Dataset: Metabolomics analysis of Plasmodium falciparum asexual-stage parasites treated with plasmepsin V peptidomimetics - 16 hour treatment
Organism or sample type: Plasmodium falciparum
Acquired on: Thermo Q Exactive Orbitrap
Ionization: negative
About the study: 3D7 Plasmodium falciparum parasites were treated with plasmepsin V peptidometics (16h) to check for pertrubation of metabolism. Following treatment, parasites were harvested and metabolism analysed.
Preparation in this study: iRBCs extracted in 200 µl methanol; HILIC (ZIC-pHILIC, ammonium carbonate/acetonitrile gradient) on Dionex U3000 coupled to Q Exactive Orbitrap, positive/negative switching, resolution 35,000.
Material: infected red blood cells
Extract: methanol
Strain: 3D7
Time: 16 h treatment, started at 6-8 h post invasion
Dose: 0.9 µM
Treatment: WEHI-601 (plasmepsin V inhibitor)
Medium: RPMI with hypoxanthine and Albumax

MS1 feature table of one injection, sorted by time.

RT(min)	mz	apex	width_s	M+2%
1.53	119.050	6.5e4	24	-
1.53	228.895	6.2e4	16	-
1.53	1085.308	5.9e4	12	-
1.53	228.975	5.6e4	24	-
1.53	100.998	5.4e4	5	-
1.53	732.429	5.3e4	11	-
1.54	1089.636	9.3e4	11	-
1.54	853.757	6.9e4	4	-
1.54	697.108	5.4e4	7	-
1.56	235.170	8.4e4	5	-
1.56	420.877	7.5e4	7	-
1.56	724.773	6.7e4	9	-
1.57	895.370	1.2e5	10	-
1.57	906.735	5.6e4	34	-
1.59	789.786	5.4e4	7	-
1.64	451.877	6.2e4	6	-
1.67	694.809	1.2e5	12	-
1.67	769.773	9.0e4	12	-
1.67	188.911	8.0e4	12	-
1.67	122.977	7.2e4	15	-
1.67	1037.659	6.2e4	11	-
1.69	747.790	9.1e4	13	-
1.69	800.774	8.8e4	7	-
1.69	845.230	8.6e4	6	-
1.70	557.842	8.4e4	4	-
1.70	294.938	5.7e4	4	-
1.72	886.728	1.1e5	7	-
1.72	948.727	5.6e4	10	-
1.75	1003.672	9.4e4	9	-
1.75	100.978	7.0e4	12	-
1.75	648.120	6.6e4	18	-
1.75	723.458	5.2e4	8	-
1.77	580.314	8.7e4	16	-
1.77	227.167	6.2e4	12	-
1.77	746.755	6.1e4	13	-
1.78	919.700	6.7e4	10	-
1.78	1195.600	6.5e4	5	-
1.78	724.776	6.0e4	7	-
1.80	833.744	9.1e4	13	-
1.80	931.193	8.5e4	7	-
1.80	972.685	6.0e4	15	-
1.80	100.993	5.5e4	12	-
1.80	686.780	5.3e4	10	-
1.80	630.836	5.2e4	15	-
1.81	122.977	8.8e4	21	-
1.81	979.347	7.5e4	4	-
1.81	105.936	6.5e4	4	-
1.83	112.986	9.0e4	29	-
1.83	560.317	8.8e4	9	-
1.83	864.732	8.7e4	9	-
1.83	599.833	7.2e4	15	-
1.83	700.484	7.0e4	33	-
1.83	772.750	6.1e4	12	-
1.83	1085.311	5.8e4	7	-
1.85	122.983	6.6e4	16	-
1.85	228.913	6.1e4	6	-
1.86	719.097	7.4e4	11	-
1.86	168.962	7.0e4	16	-
1.86	228.969	6.6e4	9	-
1.86	752.770	5.9e4	7	-
1.86	842.766	5.9e4	7	-
1.88	228.908	1.1e5	38	-
1.88	813.736	9.5e4	5	-
1.88	122.958	8.0e4	18	-
1.88	188.962	7.4e4	35	-
1.89	758.776	1.1e5	18	-
1.89	898.210	7.5e4	8	-
1.89	845.729	6.0e4	14	-
1.91	504.860	1.2e5	9	-
1.91	754.420	8.1e4	7	-
1.91	641.826	7.7e4	14	-
1.93	767.751	7.1e4	6	-
1.93	951.194	6.5e4	13	-
1.93	274.926	5.6e4	10	-
1.94	188.971	9.3e4	6	-
1.94	228.974	8.2e4	6	-
1.94	100.979	7.5e4	9	-
1.94	928.721	6.5e4	10	-
1.94	100.998	6.2e4	6	-
1.96	762.486	6.8e4	9	-
1.97	826.732	1.0e5	16	-
1.97	91.639	8.5e4	83	-
1.97	1056.652	7.4e4	17	-
1.97	294.938	6.0e4	31	-
1.97	792.745	5.6e4	15	-
1.99	560.317	8.4e4	11	-
1.99	122.952	6.8e4	6	-
1.99	919.700	6.6e4	9	-
1.99	732.430	5.5e4	5	-
2.01	188.925	1.2e5	166	-
2.01	855.729	1.1e5	18	-
2.01	1116.640	8.0e4	24	-
2.01	931.028	6.8e4	8	-
2.01	100.995	6.5e4	7	-
2.02	898.207	8.9e4	10	-
2.02	738.114	6.2e4	17	-
2.04	683.819	8.4e4	8	-
2.04	100.978	7.0e4	12	-
2.05	966.013	9.6e4	11	-
2.05	979.345	8.9e4	12	-
2.05	992.688	6.3e4	7	-
2.07	686.281	9.6e4	16	-
2.07	864.729	9.5e4	10	-
2.09	705.799	1.1e5	10	-
2.09	100.993	5.7e4	13	-
2.10	613.299	1.2e5	8	-
2.10	800.774	9.1e4	13	-
2.10	939.703	5.6e4	15	-
2.12	716.791	1.1e5	22	-
2.12	719.765	8.5e4	10	-
2.12	560.817	6.7e4	23	-
2.13	682.126	6.3e4	13	-
2.13	154.088	6.0e4	6	-
2.13	547.828	5.5e4	8	-
2.15	1071.977	7.1e4	23	-
2.17	780.762	1.4e5	12	-
2.17	579.276	5.9e4	18	-
2.18	792.246	8.5e4	13	-
2.18	875.739	5.9e4	19	-
2.20	188.968	1.0e5	9	-
2.20	381.203	8.3e4	21	-
2.20	845.229	8.2e4	15	-
2.20	727.781	7.5e4	9	-
2.20	724.775	6.8e4	15	-
2.20	100.997	6.1e4	10	-
2.20	931.194	5.8e4	11	-
2.20	238.108	5.4e4	13	-
2.20	220.147	5.4e4	13	-
2.21	188.916	7.2e4	8	-
2.21	1120.633	6.6e4	19	-
2.21	188.906	6.5e4	6	-
2.21	717.448	5.4e4	10	-
2.23	966.015	1.2e5	3	-
2.23	1089.637	7.8e4	23	-
2.23	652.788	7.6e4	9	-
2.23	91.022	7.0e4	11	-
2.23	309.171	5.3e4	6	-
2.25	655.290	7.1e4	9	-
2.25	122.977	6.8e4	13	-
2.25	817.399	6.3e4	8	-
2.25	122.952	6.0e4	12	-
2.26	944.356	6.6e4	15	-
2.26	727.779	5.6e4	7	-
2.26	548.826	5.4e4	9	-
2.28	739.262	1.2e5	6	-
2.28	663.807	1.1e5	15	-
2.28	508.836	8.5e4	17	-
2.28	122.958	7.3e4	17	-
2.28	420.877	6.6e4	6	-
2.28	904.765	6.4e4	9	-
2.29	537.832	1.2e5	17	-
2.29	495.841	1.0e5	23	-
2.29	702.793	6.8e4	10	-
2.31	557.842	7.2e4	10	-
2.33	1049.986	1.1e5	12	-
2.33	878.210	6.4e4	10	-
2.33	142.982	5.2e4	10	-
2.33	121.029	5.2e4	7	-
2.34	760.755	1.4e5	72	-
2.34	758.777	1.0e5	12	-
2.34	719.097	6.5e4	11	-
2.36	838.060	1.4e5	12	-
2.36	944.023	7.9e4	5	-
2.37	474.315	1.1e5	8	-
2.37	730.784	7.1e4	8	-
2.37	683.821	5.7e4	19	-
2.37	290.029	5.7e4	20	-
2.39	100.979	7.5e4	17	-
2.39	853.753	7.1e4	5	-
2.41	732.429	8.1e4	9	-
2.41	273.925	7.2e4	7	-
2.41	580.815	6.7e4	17	-
2.41	1037.659	5.7e4	25	-
2.42	303.909	1.1e5	5	-
2.42	716.791	1.1e5	25	-
2.42	325.904	6.7e4	12	-
2.42	688.139	5.2e4	10	-
2.44	485.854	7.3e4	8	-
2.45	1001.334	1.1e5	10	-
2.47	694.809	1.0e5	10	-
2.47	294.938	6.8e4	21	-
2.47	746.756	5.9e4	21	-
2.49	122.959	1.0e5	12	-
2.49	504.860	8.7e4	6	-
2.50	873.382	1.4e5	13	-
2.50	825.062	5.3e4	9	-
2.52	141.982	6.8e4	11	-
2.53	719.264	1.2e5	9	-
2.53	972.684	6.6e4	12	-
2.55	992.690	5.6e4	12	-
2.57	100.993	6.5e4	13	-
2.57	122.975	5.4e4	10	-
2.58	754.085	2.0e5	78	-
2.58	769.772	9.0e4	5	-
2.60	122.977	8.7e4	19	-
2.60	188.917	7.4e4	6	-
2.60	906.739	6.8e4	10	-
2.60	193.123	6.3e4	5	-
2.60	702.793	6.3e4	5	-
2.60	206.970	6.0e4	15	-
